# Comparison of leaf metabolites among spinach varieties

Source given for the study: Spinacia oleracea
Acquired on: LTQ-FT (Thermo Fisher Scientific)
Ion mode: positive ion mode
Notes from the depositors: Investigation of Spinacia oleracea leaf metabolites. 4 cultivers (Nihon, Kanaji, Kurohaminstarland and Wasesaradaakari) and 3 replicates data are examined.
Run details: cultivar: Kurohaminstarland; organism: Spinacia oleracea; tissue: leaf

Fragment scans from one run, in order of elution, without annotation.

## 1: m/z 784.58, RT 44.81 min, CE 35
strong (>30%): 502.07 504.27 520.39
medium (5-30%): 521.54 522.45 601.38
weak (<5%): 502.68

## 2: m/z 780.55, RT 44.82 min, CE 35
strong (>30%): 500.30 501.17 502.51 520.40
medium (5-30%): 364.44 476.81 518.13 590.39 597.64

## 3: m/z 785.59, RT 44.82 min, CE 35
strong (>30%): 445.56 502.49 504.49 520.43 521.41 522.39
medium (5-30%): 503.20 505.28 601.65 602.81

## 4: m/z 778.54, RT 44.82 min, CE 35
strong (>30%): 500.28
medium (5-30%): 503.18 518.12 595.47 732.59
weak (<5%): 504.45 518.76 619.19

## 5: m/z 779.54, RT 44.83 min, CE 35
strong (>30%): 500.23 501.11 518.29
medium (5-30%): 519.39 567.41 622.74 638.33
weak (<5%): 375.18 595.54 616.61

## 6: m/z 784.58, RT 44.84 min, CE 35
strong (>30%): 502.22 520.31 522.55
medium (5-30%): 504.22
weak (<5%): 500.51 601.04 756.30

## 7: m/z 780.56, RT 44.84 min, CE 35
strong (>30%): 500.43 502.38 518.53 520.38
medium (5-30%): 501.23 721.66
weak (<5%): 695.74

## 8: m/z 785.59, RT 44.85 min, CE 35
strong (>30%): 502.29 503.45 504.30 520.33 601.53
medium (5-30%): 505.47 521.35 522.38 643.55 742.12

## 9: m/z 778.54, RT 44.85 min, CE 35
strong (>30%): 500.49 518.23
medium (5-30%): 441.23 445.19 493.54 595.67

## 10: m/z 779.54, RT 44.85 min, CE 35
strong (>30%): 500.37 501.41 518.28 519.44
medium (5-30%): 445.07 596.13 619.47 642.48
weak (<5%): 704.67 761.21

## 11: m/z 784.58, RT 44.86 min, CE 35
strong (>30%): 502.33 504.25 520.26 522.27
medium (5-30%): 445.31 503.00 601.48 642.56 643.67

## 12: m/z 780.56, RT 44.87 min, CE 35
strong (>30%): 500.37 502.29 518.27
medium (5-30%): 503.84 520.47 597.52 639.66

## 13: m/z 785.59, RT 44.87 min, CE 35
strong (>30%): 502.26 503.97 504.82 505.53 520.33
medium (5-30%): 309.92 446.38 522.82 602.45

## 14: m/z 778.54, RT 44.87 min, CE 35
strong (>30%): 500.26
medium (5-30%): 441.14 518.42 536.85 606.49
weak (<5%): 481.53

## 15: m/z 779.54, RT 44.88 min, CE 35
strong (>30%): 500.25 518.25
medium (5-30%): 501.39 519.19 596.48 680.97 681.75 735.37
weak (<5%): 440.99 617.53

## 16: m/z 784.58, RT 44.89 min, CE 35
strong (>30%): 464.26 502.29 504.36
medium (5-30%): 443.28 446.39 520.42 522.07

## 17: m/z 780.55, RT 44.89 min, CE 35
strong (>30%): 500.53 502.55 518.43 519.09 520.48
medium (5-30%): 595.24 596.55

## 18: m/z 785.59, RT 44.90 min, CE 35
strong (>30%): 388.34 502.27 504.23 520.31 521.39 522.18
medium (5-30%): 319.09 387.18 503.45 602.49

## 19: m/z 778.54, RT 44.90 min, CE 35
strong (>30%): 500.38 518.32
medium (5-30%): 504.03 644.38
weak (<5%): 502.44 662.53

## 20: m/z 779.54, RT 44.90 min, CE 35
strong (>30%): 500.42 501.37 518.49
medium (5-30%): 595.19 596.52 638.13

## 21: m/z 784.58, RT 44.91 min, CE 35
strong (>30%): 499.89 502.19 504.43 520.26 522.45
medium (5-30%): 601.66
weak (<5%): 318.20

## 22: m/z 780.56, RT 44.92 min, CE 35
strong (>30%): 500.44 502.53 518.24 520.32
medium (5-30%): 284.59 519.33 521.50 562.67 597.36 718.59

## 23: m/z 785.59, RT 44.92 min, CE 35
strong (>30%): 502.42 504.43 505.47 522.20
medium (5-30%): 352.34 520.33 601.46 603.46 646.02
weak (<5%): 523.45

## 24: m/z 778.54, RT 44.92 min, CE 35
strong (>30%): 500.48 518.30
weak (<5%): 444.23 539.29

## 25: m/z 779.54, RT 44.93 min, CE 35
strong (>30%): 500.37 518.42
medium (5-30%): 501.52 595.52 759.58
weak (<5%): 381.52 519.24 596.43 638.37 735.47

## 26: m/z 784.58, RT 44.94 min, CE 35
strong (>30%): 502.32 504.63 520.20 522.32
medium (5-30%): 443.03 601.51 643.29

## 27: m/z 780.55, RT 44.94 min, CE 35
strong (>30%): 500.21 501.45 502.33 518.23 519.86 697.75
medium (5-30%): 500.82 520.50 597.33 758.65

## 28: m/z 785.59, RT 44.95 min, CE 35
strong (>30%): 502.50 504.44 505.32 520.44
medium (5-30%): 387.52 454.23 503.46 521.26 522.39

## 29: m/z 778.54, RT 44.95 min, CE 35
strong (>30%): 500.30 518.28
medium (5-30%): 623.34
weak (<5%): 503.43

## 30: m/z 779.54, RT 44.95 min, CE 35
strong (>30%): 500.35 518.34
medium (5-30%): 501.47 595.59 638.96 743.42
weak (<5%): 596.78 651.51 670.36 719.38

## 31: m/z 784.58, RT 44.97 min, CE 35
strong (>30%): 504.25 520.40
medium (5-30%): 387.05 501.52 502.52 522.33 601.57
weak (<5%): 480.66 500.54

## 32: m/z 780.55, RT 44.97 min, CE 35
strong (>30%): 501.06 518.29 520.45 597.32

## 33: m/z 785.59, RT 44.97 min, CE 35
strong (>30%): 502.41 504.39 520.20 522.16
medium (5-30%): 500.40 522.90 527.90 602.39 644.65
weak (<5%): 768.29

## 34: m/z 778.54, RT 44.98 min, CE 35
strong (>30%): 500.38 518.20
medium (5-30%): 242.99 595.32 637.61
weak (<5%): 383.22

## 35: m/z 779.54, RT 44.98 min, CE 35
strong (>30%): 500.25 518.23
medium (5-30%): 318.42 468.90 501.26 519.34 595.52 596.54 598.42 623.23

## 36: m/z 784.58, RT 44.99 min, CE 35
strong (>30%): 474.09 502.46 504.41 520.22
medium (5-30%): 522.72 601.12

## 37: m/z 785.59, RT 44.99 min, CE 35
strong (>30%): 502.34 504.21 505.46 520.24 521.43 522.49
medium (5-30%): 400.07 503.54 523.31 601.44

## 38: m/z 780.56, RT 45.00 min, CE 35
strong (>30%): 500.15 502.39 517.97
medium (5-30%): 443.12 520.18 640.80 720.78
weak (<5%): 258.24

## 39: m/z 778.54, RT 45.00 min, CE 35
strong (>30%): 500.21 518.23
medium (5-30%): 319.24 347.20 387.65

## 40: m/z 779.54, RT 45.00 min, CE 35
strong (>30%): 500.51 518.26
medium (5-30%): 444.62 489.57 501.33 519.11 595.41

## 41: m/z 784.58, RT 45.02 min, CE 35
strong (>30%): 502.29 504.24 520.38 522.18
medium (5-30%): 416.36 445.30 601.37 765.40

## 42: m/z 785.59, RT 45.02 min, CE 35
strong (>30%): 502.38 504.26 520.18
medium (5-30%): 503.34 521.62 522.45 523.56 526.85 601.71 741.41

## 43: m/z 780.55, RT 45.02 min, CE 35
strong (>30%): 500.31 501.75 502.57 518.33 519.42 520.43 658.35
medium (5-30%): 496.00 596.38 639.35

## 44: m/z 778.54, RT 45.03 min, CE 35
strong (>30%): 500.34 518.19
medium (5-30%): 595.59 638.14
weak (<5%): 603.26 671.30

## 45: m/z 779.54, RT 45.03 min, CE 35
strong (>30%): 500.43 518.39
medium (5-30%): 396.23 442.48 501.32 519.55 569.20 620.28
weak (<5%): 595.79

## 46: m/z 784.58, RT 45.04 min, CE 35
strong (>30%): 502.37 504.26 520.51 521.90 522.76
medium (5-30%): 241.41 601.43

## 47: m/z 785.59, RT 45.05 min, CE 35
strong (>30%): 502.40 504.54 520.47 521.72
medium (5-30%): 503.68 514.39 522.35 601.54 643.85 742.57

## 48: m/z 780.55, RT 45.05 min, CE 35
strong (>30%): 441.16 497.22 500.21 502.36 518.43 520.18
medium (5-30%): 597.51 762.37

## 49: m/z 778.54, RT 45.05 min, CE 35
strong (>30%): 500.34
medium (5-30%): 444.44 513.82 518.21 637.45 760.28
weak (<5%): 595.62

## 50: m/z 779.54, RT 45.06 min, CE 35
strong (>30%): 500.34 501.18
medium (5-30%): 518.21 519.27 590.62 595.32 616.23 658.31 761.41
weak (<5%): 672.39

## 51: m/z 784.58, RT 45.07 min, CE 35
strong (>30%): 504.41 520.23
medium (5-30%): 445.50 446.54 502.12 601.57
weak (<5%): 332.78

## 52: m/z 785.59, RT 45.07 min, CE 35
strong (>30%): 504.43 505.35 520.46 521.45
medium (5-30%): 446.08 502.30 503.46 522.34 601.60 602.49

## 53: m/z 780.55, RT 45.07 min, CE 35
strong (>30%): 500.19 502.20 518.44 520.64
medium (5-30%): 501.11 720.94 721.61

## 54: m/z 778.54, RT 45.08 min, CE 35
strong (>30%): 457.08 500.40 518.21
medium (5-30%): 595.43 760.46
weak (<5%): 504.31

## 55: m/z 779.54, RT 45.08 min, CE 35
strong (>30%): 500.27 518.25
medium (5-30%): 333.53 501.47
weak (<5%): 229.11 441.31 444.30 472.35 490.07 519.78

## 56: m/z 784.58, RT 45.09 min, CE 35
strong (>30%): 502.43 504.36 520.25
medium (5-30%): 522.15

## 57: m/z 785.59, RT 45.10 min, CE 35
strong (>30%): 502.39 504.36 520.33 522.34
medium (5-30%): 445.14 505.25 521.44 601.76 640.42 686.34

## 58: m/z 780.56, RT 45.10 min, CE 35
strong (>30%): 500.40 520.21 720.45
medium (5-30%): 502.37 518.43 520.96 681.15 721.41
weak (<5%): 441.18 701.87

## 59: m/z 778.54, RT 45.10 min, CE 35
strong (>30%): 500.32 518.14
medium (5-30%): 592.48 595.38 599.24
weak (<5%): 452.58 521.46

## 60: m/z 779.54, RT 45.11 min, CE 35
strong (>30%): 500.27 518.26
medium (5-30%): 501.51 519.50 595.65 720.28 752.34
weak (<5%): 596.31 681.28 760.60

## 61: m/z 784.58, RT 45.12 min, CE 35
strong (>30%): 504.19
medium (5-30%): 501.29 502.26 520.36 522.47 591.54

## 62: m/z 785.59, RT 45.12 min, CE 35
strong (>30%): 504.11 505.38 520.29 522.35
medium (5-30%): 264.37 502.05 503.38 523.16 601.51 602.54

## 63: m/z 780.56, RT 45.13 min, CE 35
strong (>30%): 500.53 502.45 518.27 520.39
medium (5-30%): 441.67 595.67 617.83
weak (<5%): 501.69 697.09

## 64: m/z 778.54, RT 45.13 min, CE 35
strong (>30%): 500.42 518.34
medium (5-30%): 268.34 454.31 698.29 734.42

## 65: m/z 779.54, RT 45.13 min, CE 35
strong (>30%): 500.27 518.31
medium (5-30%): 501.20 519.49 659.08 750.29 760.49
weak (<5%): 317.29 498.98 754.46

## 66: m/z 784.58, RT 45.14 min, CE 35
strong (>30%): 502.31 504.18 520.42 601.25
medium (5-30%): 445.73 522.51 684.42
weak (<5%): 443.40

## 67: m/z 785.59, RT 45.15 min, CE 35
strong (>30%): 332.52 502.31 504.43 520.29 521.17 522.41 602.32
medium (5-30%): 523.62

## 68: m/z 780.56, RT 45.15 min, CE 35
strong (>30%): 500.42 502.35 518.27
medium (5-30%): 519.52

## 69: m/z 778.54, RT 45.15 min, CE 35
strong (>30%): 500.33 518.25 595.22
medium (5-30%): 590.96

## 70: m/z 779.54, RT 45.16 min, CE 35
strong (>30%): 500.28 501.30 518.27 519.32
medium (5-30%): 317.28 504.40 585.51 595.25 616.46 762.47

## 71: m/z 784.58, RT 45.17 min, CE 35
strong (>30%): 502.35 504.12 520.20
medium (5-30%): 445.40 522.49 601.54 655.36

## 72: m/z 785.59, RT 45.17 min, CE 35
strong (>30%): 502.42 503.32 504.21 505.61 523.42 742.24 767.47
medium (5-30%): 269.34 520.43 600.97

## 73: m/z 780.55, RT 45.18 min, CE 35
strong (>30%): 500.26 502.43 520.07
medium (5-30%): 443.10 501.46 518.22 553.37 597.57 607.84 762.52

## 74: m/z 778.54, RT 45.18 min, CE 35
strong (>30%): 500.32 518.46
medium (5-30%): 595.50 619.53 703.55
weak (<5%): 734.82

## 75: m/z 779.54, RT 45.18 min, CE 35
strong (>30%): 500.45 518.21 519.57
medium (5-30%): 262.15 501.40 502.15 541.59 561.52 617.39 638.80

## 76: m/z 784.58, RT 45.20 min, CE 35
strong (>30%): 502.23 504.35 520.22 520.83
medium (5-30%): 445.12 522.32

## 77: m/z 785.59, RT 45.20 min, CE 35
strong (>30%): 504.50 520.38 522.46 671.87
medium (5-30%): 444.87 502.43 503.27 505.68 521.50 602.23

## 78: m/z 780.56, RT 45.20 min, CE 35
strong (>30%): 501.67 520.28
medium (5-30%): 455.14 500.30 502.58 518.52

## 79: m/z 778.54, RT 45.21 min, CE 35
strong (>30%): 500.22 518.27
medium (5-30%): 477.85 505.46 637.16 711.46
weak (<5%): 745.85

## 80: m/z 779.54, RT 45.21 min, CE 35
strong (>30%): 500.26 501.35 518.24
medium (5-30%): 338.44 358.32 441.20 442.25 522.80 549.30 596.37

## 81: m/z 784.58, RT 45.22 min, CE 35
strong (>30%): 502.43 504.40
medium (5-30%): 265.51 319.39 520.27 522.52 601.48 662.11 686.62
weak (<5%): 523.27

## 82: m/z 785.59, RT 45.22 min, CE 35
strong (>30%): 502.21 504.29 505.15 520.39 523.17
medium (5-30%): 521.23 522.13 590.72 644.74 741.46

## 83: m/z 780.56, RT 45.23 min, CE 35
strong (>30%): 500.23 502.14 518.26 520.30
medium (5-30%): 443.75 519.33 523.93 638.88 744.53 745.22

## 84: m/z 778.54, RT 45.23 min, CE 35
strong (>30%): 500.38 518.23
medium (5-30%): 476.65 595.31 653.67
weak (<5%): 299.97 478.46 483.64 649.84 718.51

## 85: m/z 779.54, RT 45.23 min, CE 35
strong (>30%): 500.27 518.02 519.11
medium (5-30%): 501.58 595.34 596.48 614.61 676.29 679.83 701.23

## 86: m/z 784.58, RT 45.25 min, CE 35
strong (>30%): 502.37 504.31 520.24 522.51 643.76
medium (5-30%): 309.32 387.49 741.39
weak (<5%): 601.12

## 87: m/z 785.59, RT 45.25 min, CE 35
strong (>30%): 502.29 504.40 520.45 521.37
medium (5-30%): 320.17 503.39 522.01 523.30 601.44 644.56

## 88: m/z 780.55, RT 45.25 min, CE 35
strong (>30%): 502.36 518.28 520.23
medium (5-30%): 443.47 504.29 575.63 602.56 604.55 608.35 721.48

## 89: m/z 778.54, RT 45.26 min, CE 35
strong (>30%): 500.38 518.30
medium (5-30%): 354.76 442.30 494.05 504.45 595.37 728.13 760.34
weak (<5%): 441.32

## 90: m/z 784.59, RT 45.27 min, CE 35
strong (>30%): 502.27 504.29 520.30 522.47
medium (5-30%): 601.29 722.13

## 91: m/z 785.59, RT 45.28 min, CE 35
strong (>30%): 502.28 503.30 504.38 505.35 601.65
medium (5-30%): 318.97 520.31 521.47 522.27 725.05

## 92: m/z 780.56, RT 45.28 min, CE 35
strong (>30%): 500.38 502.41 597.67 682.18
medium (5-30%): 259.21 519.89 596.54 721.06
weak (<5%): 520.76

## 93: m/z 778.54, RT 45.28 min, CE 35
strong (>30%): 500.30 518.50
medium (5-30%): 476.25 500.96 502.43 504.63 585.60 595.56 638.46 760.38

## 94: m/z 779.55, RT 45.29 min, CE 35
strong (>30%): 500.24 518.35
medium (5-30%): 337.65 339.34 441.57 445.05 501.35 595.34 620.68 638.15

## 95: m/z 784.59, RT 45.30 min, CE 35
strong (>30%): 453.30 501.91 502.59 520.18 522.08 643.61
medium (5-30%): 443.27 445.57 504.06 601.25

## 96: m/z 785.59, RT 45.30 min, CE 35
strong (>30%): 504.40 505.41 520.29 522.23
medium (5-30%): 445.38 502.20 523.31 601.43 602.26
weak (<5%): 503.49

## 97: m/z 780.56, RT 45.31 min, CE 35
strong (>30%): 500.35 502.18 518.26 520.29
medium (5-30%): 441.39 597.48 697.35 721.50 758.44

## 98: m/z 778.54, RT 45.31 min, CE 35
strong (>30%): 518.25
medium (5-30%): 441.07 499.81 500.46 558.32 593.54 595.39 596.37 617.26
weak (<5%): 316.94

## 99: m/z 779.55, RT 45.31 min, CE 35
strong (>30%): 500.34 501.56 518.42
medium (5-30%): 261.47 444.17 519.25 581.00 596.21
weak (<5%): 327.47 452.98

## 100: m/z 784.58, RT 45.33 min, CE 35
strong (>30%): 504.38 520.21
medium (5-30%): 445.21 502.27 601.50

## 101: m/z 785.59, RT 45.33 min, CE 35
strong (>30%): 502.29 504.13 505.28 520.32 521.22 522.42 602.82
medium (5-30%): 443.57 503.26 523.39

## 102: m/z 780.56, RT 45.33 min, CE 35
strong (>30%): 500.23 502.26 518.21 519.38 520.32
medium (5-30%): 314.16 502.93 559.46 597.45 611.14

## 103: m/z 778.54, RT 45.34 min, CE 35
strong (>30%): 500.31 518.21
medium (5-30%): 441.70 595.32 742.85
weak (<5%): 337.54 518.85

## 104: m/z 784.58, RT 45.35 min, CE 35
strong (>30%): 502.31 504.38 520.39
medium (5-30%): 522.41 601.48

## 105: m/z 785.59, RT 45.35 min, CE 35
strong (>30%): 502.40 503.51 504.53 505.55 520.27
medium (5-30%): 458.90 521.59 522.32 602.45 673.51

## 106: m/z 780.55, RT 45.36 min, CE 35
strong (>30%): 347.24 500.35 502.45 518.36 520.54 721.19
medium (5-30%): 501.26 541.63 682.41

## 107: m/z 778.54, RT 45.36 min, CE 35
strong (>30%): 441.31 500.28 518.28
medium (5-30%): 287.21 384.88 586.19 595.67 602.32
weak (<5%): 616.18

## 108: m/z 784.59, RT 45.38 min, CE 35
strong (>30%): 504.41 520.47 522.50
medium (5-30%): 502.40 601.48 643.74

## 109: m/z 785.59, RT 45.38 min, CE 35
strong (>30%): 502.33 504.45 520.55 522.31
medium (5-30%): 503.30 505.26 519.92 521.61 601.41 706.15

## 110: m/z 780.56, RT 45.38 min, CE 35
strong (>30%): 500.35 502.33
medium (5-30%): 501.66 518.03 519.14 520.24 597.27 608.43 737.32
weak (<5%): 602.40

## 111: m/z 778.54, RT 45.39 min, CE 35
strong (>30%): 500.37 518.31
medium (5-30%): 359.32 719.49
weak (<5%): 335.60

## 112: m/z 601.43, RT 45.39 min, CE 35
strong (>30%): 221.13 509.30 583.32
medium (5-30%): 287.18 301.31 375.24 393.32 421.34 491.31 565.36

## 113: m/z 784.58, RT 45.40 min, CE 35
strong (>30%): 369.76 520.40 522.45
medium (5-30%): 445.28 504.54 601.43

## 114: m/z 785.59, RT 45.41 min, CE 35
strong (>30%): 502.17 503.50 504.27 520.29 522.30
medium (5-30%): 505.44 521.26 523.20 601.54 602.41

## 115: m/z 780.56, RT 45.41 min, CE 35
strong (>30%): 500.37 501.55 502.47 518.31 520.30 597.39
medium (5-30%): 504.57 528.19 625.50 652.18

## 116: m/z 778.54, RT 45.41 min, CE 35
strong (>30%): 500.38 518.38
medium (5-30%): 560.84
weak (<5%): 291.63 501.45 505.29 551.69 754.18 760.64

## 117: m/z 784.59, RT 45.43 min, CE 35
strong (>30%): 502.28 504.40 520.56
medium (5-30%): 601.73 767.02

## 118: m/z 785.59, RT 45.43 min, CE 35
strong (>30%): 502.25 504.37 520.32 521.45 522.30 601.42
medium (5-30%): 503.07 523.21 602.43 644.92
